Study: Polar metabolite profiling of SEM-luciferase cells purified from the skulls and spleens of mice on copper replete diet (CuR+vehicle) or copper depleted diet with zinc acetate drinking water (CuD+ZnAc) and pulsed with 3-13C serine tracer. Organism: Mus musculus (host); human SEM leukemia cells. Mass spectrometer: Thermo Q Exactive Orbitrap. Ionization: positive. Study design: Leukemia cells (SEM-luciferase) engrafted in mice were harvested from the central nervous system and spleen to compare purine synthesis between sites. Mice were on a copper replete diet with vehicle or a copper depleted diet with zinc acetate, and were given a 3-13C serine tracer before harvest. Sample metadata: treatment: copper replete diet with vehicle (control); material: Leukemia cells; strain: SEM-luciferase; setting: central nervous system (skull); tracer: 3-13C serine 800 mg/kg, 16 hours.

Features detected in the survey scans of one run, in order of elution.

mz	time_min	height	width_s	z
506.036	11.86	1.1e5	10	-
156.990	11.86	1.1e5	14	-
383.003	11.88	6.7e5	22	-
112.050	11.88	5.6e5	19	-
205.153	11.88	4.8e5	22	-
332.988	11.88	1.8e5	13	-
708.332	11.88	1.7e5	13	-
543.924	11.88	1.6e5	15	-
527.922	11.88	1.2e5	17	-
505.941	11.90	1.3e6	16	1
993.483	11.90	6.6e5	46	1
993.884	11.90	5.8e5	49	-
127.038	11.90	3.1e5	22	-
264.064	11.90	2.6e5	14	-
831.225	11.90	2.2e5	25	-
827.891	11.92	1.3e6	25	1
404.003	11.92	8.5e5	21	1
827.724	11.92	6.4e5	10	-
225.013	11.92	5.9e5	19	-
153.040	11.92	4.2e5	13	-
387.012	11.92	3.7e5	15	-
236.993	11.92	3.2e5	19	-
437.067	11.92	3.2e5	73	-
210.059	11.92	2.6e5	15	-
152.091	11.92	2.4e5	31	-
322.979	11.92	2.4e5	20	-
624.977	11.92	2.3e5	14	-
230.986	11.92	1.7e5	12	-
290.968	11.92	1.3e5	10	-
331.990	11.92	1.3e5	13	-
181.990	11.92	1.2e5	22	-
154.044	11.92	1.2e5	75	-
483.998	11.92	1.2e5	9	-
267.188	11.92	1.2e5	44	-
328.096	11.92	1.2e5	17	-
271.219	11.92	1.1e5	34	-
207.003	11.92	1.1e5	14	-
185.070	11.92	1.1e5	24	-
324.045	11.94	2.6e5	20	-
996.681	11.94	1.7e5	14	-
398.974	11.94	1.7e5	21	-
358.013	11.94	1.3e5	20	-
384.006	11.94	1.1e5	16	-
319.987	11.94	1.1e5	12	-
831.058	11.95	3.2e5	15	-
831.557	11.97	1.6e5	31	-
628.032	11.99	2.5e5	13	-
826.397	11.99	1.1e5	19	-
362.968	12.03	3.7e5	23	-
298.176	12.03	1.5e5	17	-
249.018	12.03	1.1e5	9	-
147.112	12.05	2.3e5	20	-
823.397	12.05	2.2e5	28	3
234.072	12.05	1.9e5	32	-
284.982	12.05	1.3e5	21	-
996.481	12.05	1.1e5	16	-
176.139	12.07	7.5e5	45	-
266.043	12.07	1.6e5	14	-
218.146	12.07	1.3e5	19	-
110.071	12.07	1.1e5	106	-
206.053	12.09	5.5e5	23	-
243.959	12.09	4.6e5	20	-
429.264	12.09	2.9e5	122	-
396.373	12.09	2.8e5	184	-
830.811	12.09	1.3e5	8	-
364.186	12.09	1.1e5	15	-
266.959	12.11	1.7e5	32	-
269.203	12.11	1.2e5	59	-
184.081	12.13	1.6e5	19	-
340.012	12.17	1.4e5	20	-
140.070	12.19	1.1e5	105	-
623.284	12.21	2.2e5	12	-
487.037	12.21	1.8e5	13	-
542.024	12.21	1.7e5	12	-
830.391	12.21	1.3e5	12	-
263.080	12.22	7.3e5	12	1
712.472	12.22	3.1e5	16	-
252.066	12.22	2.6e5	12	-
480.069	12.22	1.9e5	17	-
328.061	12.26	1.2e6	13	1
315.068	12.26	2.1e5	29	-
402.066	12.28	1.1e6	14	1
486.033	12.28	6.6e5	14	-
344.033	12.28	2.3e5	13	-
351.134	12.28	2.1e5	10	-
623.158	12.28	1.5e5	13	-
407.021	12.30	4.7e5	15	-
185.128	12.30	3.9e5	22	2
621.159	12.30	3.4e5	16	-
457.294	12.30	1.6e5	62	-
618.291	12.30	1.5e5	21	-
623.532	12.30	1.3e5	16	-
618.165	12.32	1.5e5	27	-
446.058	12.42	2.0e5	10	-
623.410	12.44	2.0e5	29	-
614.982	12.44	1.7e5	21	-
621.786	12.44	1.4e5	31	-
988.977	12.46	1.2e5	9	-
623.159	12.48	1.7e5	9	-
988.745	12.48	1.5e5	10	-
119.085	12.48	1.5e5	9	-
334.063	12.50	1.3e5	10	-
357.233	12.54	2.9e5	27	-
442.338	12.54	1.1e5	97	-
545.946	12.55	1.5e6	16	1
255.091	12.55	2.7e5	64	-
988.566	12.55	2.0e5	17	-
664.982	12.55	1.3e5	14	-
163.107	12.55	1.2e5	26	-
152.056	12.57	6.0e5	17	-
118.090	12.57	1.1e5	50	-
137.070	12.59	1.5e6	59	-
567.928	12.59	2.4e5	22	-
988.504	12.59	2.2e5	9	-
446.069	12.59	1.8e5	14	-
988.448	12.59	1.5e5	22	-
152.053	12.59	1.1e5	14	-
119.085	12.61	1.5e5	7	-
656.053	12.63	2.0e5	14	-
711.900	12.63	1.5e5	20	-
526.973	12.63	1.2e5	14	-
390.939	12.65	3.7e5	30	-
192.141	12.65	3.5e5	22	1
364.049	12.65	3.1e5	23	-
256.999	12.65	2.8e5	12	-
988.685	12.65	2.2e5	12	-
428.059	12.65	1.5e5	22	-
274.024	12.65	1.3e5	12	-
830.890	12.65	1.1e5	12	-
138.074	12.67	1.4e5	51	-
386.073	12.67	1.2e5	14	-
115.086	12.69	1.4e6	28	1
308.079	12.69	3.6e5	20	-
70.065	12.69	2.6e5	28	-
114.115	12.75	1.5e5	245	-
250.032	12.77	1.2e6	24	1
243.152	12.77	1.6e5	20	-
830.725	12.77	1.3e5	21	-
404.987	12.79	8.1e5	13	1
422.013	12.79	2.2e5	15	-
621.034	12.79	1.7e5	6	-
119.085	12.79	1.6e5	14	-
988.799	12.79	1.3e5	29	-
581.007	12.79	1.3e5	11	-
706.049	12.79	1.3e5	48	-
598.034	12.81	8.8e5	13	1
602.989	12.81	2.2e5	12	-
617.789	12.81	1.7e5	20	-
190.137	12.83	1.8e5	25	-
188.127	12.83	1.1e5	101	-
150.127	12.83	1.1e5	86	-
623.159	12.87	1.3e5	8	-
331.016	12.90	1.9e5	18	-
366.048	12.94	1.1e6	19	1
371.003	12.94	4.5e5	18	-
618.165	12.94	1.2e5	28	-
119.085	13.04	1.7e5	8	-
117.113	13.04	1.1e5	69	-
988.626	13.04	1.1e5	13	-
712.616	13.06	1.2e5	13	-
309.029	13.08	2.7e5	189	-
144.101	13.08	2.1e5	28	-
830.893	13.08	1.5e5	16	-
367.075	13.10	1.0e6	177	-
477.033	13.10	3.5e5	13	1
827.891	13.10	2.0e5	12	-
499.015	13.10	1.2e5	9	-
162.008	13.16	1.4e5	127	-
136.111	13.16	1.1e5	104	-
830.557	13.24	1.1e5	12	-
119.085	13.26	1.5e5	19	-
142.947	13.26	1.2e5	44	-
118.082	13.26	1.1e5	22	-
142.938	13.31	1.7e5	41	-
617.914	13.33	1.1e5	26	-
164.920	13.35	1.3e5	37	-
993.483	13.37	1.1e5	11	-
993.682	13.37	1.1e5	6	-
128.953	13.39	1.4e5	28	-
443.279	13.45	2.9e5	128	-
119.085	13.47	1.7e5	10	-
388.002	13.47	1.4e5	7	-
463.977	13.49	1.7e5	8	-
366.022	13.51	5.8e5	24	-
325.146	13.51	2.6e5	26	-
118.090	13.51	1.2e5	63	-
463.070	13.53	3.4e5	12	-
469.101	13.53	2.2e5	7	-
441.109	13.53	1.6e5	9	-
383.110	13.53	1.6e5	9	-
422.013	13.53	1.4e5	22	-
785.046	13.53	1.1e5	6	-
322.047	13.55	4.4e5	10	-
73.902	13.55	3.4e5	9	-
73.901	13.55	2.7e5	9	-
425.117	13.55	2.4e5	12	-
395.144	13.55	1.7e5	6	-
688.079	13.55	1.2e5	14	-
681.069	13.57	4.1e5	10	1
138.018	13.57	3.0e5	12	-
